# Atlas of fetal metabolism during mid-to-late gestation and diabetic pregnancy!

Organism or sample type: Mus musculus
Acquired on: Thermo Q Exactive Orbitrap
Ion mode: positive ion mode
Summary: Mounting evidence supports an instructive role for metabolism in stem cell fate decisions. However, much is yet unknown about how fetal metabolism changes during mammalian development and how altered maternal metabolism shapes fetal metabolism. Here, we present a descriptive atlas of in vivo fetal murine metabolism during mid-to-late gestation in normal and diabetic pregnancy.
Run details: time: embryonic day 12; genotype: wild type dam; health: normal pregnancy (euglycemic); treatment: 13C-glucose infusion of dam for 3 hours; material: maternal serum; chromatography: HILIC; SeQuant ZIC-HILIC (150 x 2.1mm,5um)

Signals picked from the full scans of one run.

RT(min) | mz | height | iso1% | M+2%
2.35 | 242.1382 | 7.2e4 | - | -
2.35 | 207.1587 | 6.3e4 | - | -
2.35 | 304.2473 | 6.2e4 | - | -
2.40 | 385.3413 | 2.1e5 | - | -
2.40 | 282.4003 | 2.1e5 | - | -
2.40 | 280.3837 | 1.9e5 | - | -
2.40 | 86.0605 | 1.6e5 | - | -
2.40 | 201.2330 | 1.2e5 | - | -
2.40 | 877.7999 | 7.3e4 | - | -
2.45 | 441.7867 | 6.6e4 | - | -
2.45 | 181.0684 | 6.2e4 | - | -
2.50 | 207.1228 | 6.7e4 | - | -
2.50 | 208.0964 | 5.4e4 | - | -
2.50 | 212.0315 | 5.4e4 | - | -
2.50 | 340.1510 | 4.7e4 | - | -
2.55 | 130.0861 | 1.5e5 | - | -
2.55 | 159.1125 | 1.4e5 | - | -
2.55 | 404.3261 | 1.2e5 | - | -
2.55 | 79.0217 | 1.1e5 | - | -
2.55 | 203.1662 | 8.4e4 | - | -
2.61 | 192.0685 | 2.2e5 | - | -
2.61 | 154.0495 | 1.2e5 | - | -
2.61 | 609.3433 | 9.5e4 | - | -
2.61 | 234.1330 | 9.1e4 | - | -
2.61 | 304.2989 | 8.8e4 | - | -
2.61 | 214.1545 | 7.8e4 | - | -
2.61 | 136.0390 | 6.9e4 | - | -
2.61 | 282.2130 | 5.4e4 | - | -
2.61 | 105.0336 | 4.9e4 | - | -
2.61 | 410.0961 | 4.9e4 | - | -
2.61 | 518.3385 | 4.8e4 | - | -
2.66 | 251.1020 | 2.3e5 | - | -
2.66 | 160.0965 | 2.2e5 | - | -
2.66 | 150.0581 | 1.6e5 | - | -
2.66 | 412.2083 | 5.7e4 | - | -
2.66 | 124.0967 | 4.7e4 | - | -
2.70 | 590.3592 | 2.3e5 | - | -
2.70 | 188.0915 | 1.7e5 | - | -
2.70 | 123.0403 | 8.9e4 | - | -
2.70 | 188.0595 | 3.8e4 | - | -
2.70 | 173.0806 | 3.4e4 | - | -
2.75 | 380.0858 | 2.0e5 | - | -
2.75 | 210.1095 | 1.5e5 | - | -
2.75 | 178.0530 | 1.0e5 | - | -
2.75 | 400.2431 | 9.5e4 | - | -
2.75 | 159.0761 | 5.5e4 | - | -
2.75 | 155.0812 | 3.5e4 | - | -
2.75 | 167.0733 | 3.2e4 | - | -
2.81 | 146.0809 | 1.6e5 | - | -
2.81 | 116.0707 | 1.3e5 | - | -
2.81 | 282.3330 | 1.3e5 | - | -
2.81 | 148.0424 | 1.2e5 | - | -
2.81 | 291.1905 | 1.0e5 | - | -
2.81 | 231.1334 | 8.3e4 | - | -
2.81 | 130.0650 | 7.4e4 | - | -
2.81 | 251.1383 | 6.3e4 | - | -
2.81 | 384.3292 | 3.9e4 | - | -
2.81 | 259.1282 | 3.6e4 | - | -
2.81 | 219.1694 | 3.5e4 | - | -
2.86 | 139.0500 | 1.2e5 | - | -
2.86 | 142.0860 | 1.1e5 | - | -
2.86 | 244.9969 | 9.3e4 | - | -
2.86 | 146.0267 | 8.8e4 | - | -
2.86 | 129.0657 | 6.1e4 | - | -
2.86 | 139.0751 | 5.2e4 | - | -
2.91 | 233.0915 | 1.4e5 | - | -
2.91 | 286.0230 | 3.8e4 | - | -
2.96 | 286.1025 | 1.0e5 | - | -
2.96 | 212.0598 | 7.1e4 | - | -
2.96 | 240.1013 | 6.9e4 | - | -
2.96 | 109.0320 | 5.1e4 | - | -
2.96 | 209.1016 | 4.0e4 | - | -
2.96 | 145.0969 | 3.1e4 | - | -
2.96 | 165.1132 | 3.1e4 | - | -
3.02 | 168.1016 | 8.5e4 | - | -
3.02 | 117.1023 | 7.1e4 | - | -
3.02 | 150.0547 | 6.2e4 | - | -
3.02 | 176.0914 | 5.7e4 | - | -
3.02 | 199.1074 | 2.1e4 | - | -
3.02 | 242.1382 | 2.0e4 | - | -
3.07 | 233.1572 | 1.5e5 | - | -
3.07 | 296.1696 | 8.7e4 | 34 | -
3.07 | 283.1030 | 5.5e4 | - | -
3.07 | 151.0612 | 4.8e4 | - | -
3.07 | 85.0653 | 4.0e4 | - | -
3.07 | 170.0809 | 3.5e4 | - | -
3.07 | 113.0711 | 3.5e4 | - | -
3.07 | 229.0814 | 2.8e4 | - | -
3.07 | 240.9997 | 2.7e4 | - | -
3.07 | 256.0583 | 2.1e4 | - | -
3.12 | 219.0179 | 1.2e5 | - | -
3.12 | 164.0915 | 6.9e4 | - | -
3.12 | 211.1436 | 5.8e4 | - | -
3.12 | 221.0148 | 4.4e4 | - | -
3.12 | 172.1521 | 4.4e4 | - | -
3.12 | 462.1502 | 3.0e4 | - | -
3.12 | 192.0648 | 2.6e4 | - | -
3.18 | 134.0810 | 1.6e5 | - | -
3.18 | 169.0605 | 9.1e4 | - | -
3.18 | 212.1776 | 6.5e4 | - | -
3.18 | 188.0702 | 5.2e4 | - | -
3.18 | 113.0347 | 5.0e4 | - | -
3.18 | 154.0606 | 3.8e4 | - | -
3.18 | 128.0705 | 2.8e4 | - | -
3.18 | 212.1157 | 2.7e4 | - | -
3.18 | 203.0911 | 2.6e4 | - | -
3.18 | 106.0864 | 1.6e4 | - | -
3.23 | 223.1072 | 1.2e5 | - | -
3.23 | 378.0702 | 4.8e4 | - | -
3.23 | 228.0624 | 3.0e4 | - | -
3.23 | 236.0444 | 2.5e4 | - | -
3.23 | 160.0754 | 2.4e4 | - | -
3.23 | 221.1015 | 2.2e4 | - | -
3.23 | 318.1538 | 1.2e4 | - | -
3.29 | 243.0833 | 2.8e4 | - | -
3.29 | 244.0366 | 2.2e4 | - | -
3.34 | 150.1122 | 2.7e5 | 7 | -
3.34 | 242.0993 | 8.8e4 | - | -
3.34 | 237.1228 | 4.1e4 | - | -
3.34 | 245.1125 | 2.0e4 | - | -
3.34 | 230.1017 | 1.7e4 | - | -
3.40 | 217.1178 | 1.5e5 | 13 | -
3.40 | 256.1648 | 9.9e4 | - | -
3.40 | 309.1436 | 4.3e4 | - | -
3.40 | 231.0834 | 3.8e4 | - | -
3.40 | 226.1278 | 3.5e4 | - | -
3.40 | 253.2632 | 3.2e4 | - | -
3.40 | 111.0554 | 2.2e4 | - | -
3.40 | 266.1956 | 1.9e4 | - | -
3.40 | 434.0375 | 1.7e4 | - | -
3.40 | 74.0970 | 1.7e4 | - | -
3.40 | 153.0578 | 1.5e4 | - | -
3.45 | 268.1033 | 1.5e5 | 12 | -
3.45 | 224.0912 | 7.8e4 | - | -
3.45 | 180.1015 | 6.0e4 | - | -
3.45 | 228.2680 | 4.4e4 | - | -
3.45 | 224.1851 | 2.3e4 | - | -
3.45 | 217.1792 | 2.3e4 | - | -
3.45 | 200.0915 | 2.1e4 | - | -
3.45 | 227.2113 | 1.4e4 | - | -
3.45 | 220.1534 | 1.4e4 | - | -
3.45 | 186.1234 | 1.2e4 | - | -
3.50 | 257.9801 | 4.7e4 | - | -
3.50 | 151.0863 | 4.4e4 | - | -
3.50 | 342.2012 | 4.1e4 | - | -
3.50 | 248.0694 | 3.7e4 | - | -
3.50 | 156.0417 | 3.2e4 | - | -
3.50 | 238.1277 | 3.0e4 | - | -
3.50 | 229.2351 | 2.3e4 | - | -
3.50 | 365.2059 | 1.7e4 | - | -
3.50 | 242.1573 | 1.6e4 | - | -
3.50 | 226.1067 | 1.3e4 | - | -
3.50 | 166.0497 | 1.3e4 | - | -
3.55 | 134.0269 | 2.4e5 | - | -
3.55 | 276.1950 | 7.4e4 | - | -
3.55 | 258.1078 | 7.4e4 | - | -
3.55 | 234.1500 | 5.7e4 | - | -
3.55 | 261.0281 | 5.2e4 | - | -
3.55 | 323.1803 | 2.0e4 | - | -
3.55 | 272.1490 | 1.4e4 | - | -
3.61 | 212.0589 | 7.8e4 | - | -
3.61 | 212.0863 | 6.6e4 | - | -
3.61 | 187.1074 | 4.5e4 | - | -
3.61 | 271.0920 | 3.2e4 | - | -
3.61 | 257.1124 | 2.8e4 | - | -
3.61 | 184.0965 | 2.7e4 | - | -
3.61 | 197.1282 | 2.2e4 | - | -
3.61 | 262.1927 | 1.9e4 | - | -
3.61 | 391.9595 | 1.7e4 | - | -
3.61 | 136.0755 | 1.6e4 | - | -
3.61 | 318.1902 | 1.3e4 | - | -
3.66 | 241.1540 | 1.2e5 | - | -
3.66 | 242.1128 | 1.0e5 | - | -
3.66 | 213.0518 | 8.9e4 | - | -
3.66 | 126.0661 | 6.0e4 | - | -
3.66 | 90.0553 | 3.7e4 | - | -
3.66 | 173.0918 | 2.9e4 | - | -
3.66 | 162.0547 | 2.3e4 | - | -
3.66 | 217.0815 | 2.2e4 | - | -
3.66 | 236.1121 | 2.1e4 | - | -
3.66 | 332.1844 | 1.8e4 | - | -
3.66 | 199.0726 | 1.7e4 | - | -
3.66 | 192.0862 | 1.5e4 | - | -
3.66 | 143.0700 | 1.4e4 | - | -
3.66 | 178.1071 | 1.3e4 | - | -
3.72 | 256.1479 | 1.0e5 | - | -
3.72 | 171.0760 | 8.0e4 | - | -
3.72 | 210.1333 | 7.2e4 | - | -
3.72 | 331.1480 | 5.5e4 | - | -
3.72 | 136.0616 | 4.7e4 | - | -
3.72 | 124.0392 | 4.5e4 | - | -
3.72 | 253.1378 | 4.3e4 | - | -
3.72 | 165.0755 | 3.7e4 | - | -
3.72 | 179.0909 | 3.2e4 | - | -
3.72 | 333.1549 | 1.6e4 | - | -
3.72 | 277.1985 | 1.5e4 | - | -
3.78 | 176.0703 | 1.9e5 | 11 | -
3.78 | 114.0548 | 1.7e5 | - | -
3.78 | 334.1580 | 1.2e5 | - | -
3.78 | 186.0757 | 6.8e4 | - | -
